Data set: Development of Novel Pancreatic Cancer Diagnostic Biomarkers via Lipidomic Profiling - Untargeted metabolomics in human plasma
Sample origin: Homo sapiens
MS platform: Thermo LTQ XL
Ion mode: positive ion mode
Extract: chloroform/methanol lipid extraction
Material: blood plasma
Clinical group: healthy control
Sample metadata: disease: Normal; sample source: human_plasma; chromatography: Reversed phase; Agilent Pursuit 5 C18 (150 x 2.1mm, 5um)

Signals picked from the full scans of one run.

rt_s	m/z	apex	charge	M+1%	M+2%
1068	274.974	1.7e6	-	-	-
1068	177.042	1.7e6	-	-	-
1068	163.027	8.5e5	-	-	-
1068	189.096	9.9e6	1	12	14
1068	191.022	2.9e6	-	-	-
1068	129.039	2.5e6	-	-	-
1068	259.167	2.1e6	-	-	-
1068	161.065	2.0e6	-	-	-
1068	258.996	1.0e6	-	-	-
1074	152.946	4.6e5	-	-	-
1102	171.098	3.3e5	-	-	-
1107	152.946	3.5e5	-	-	-
1129	121.121	3.2e7	-	-	-
1129	152.946	3.2e5	-	-	-
1132	171.098	3.2e5	-	-	-
1137	121.121	3.5e7	-	-	-
1137	62.067	4.4e5	-	-	-
1146	121.121	3.3e7	-	-	-
1146	191.022	3.9e5	-	-	-
1158	171.098	3.3e5	-	-	-
1166	121.121	3.4e7	-	-	-
1186	152.946	3.7e5	-	-	-
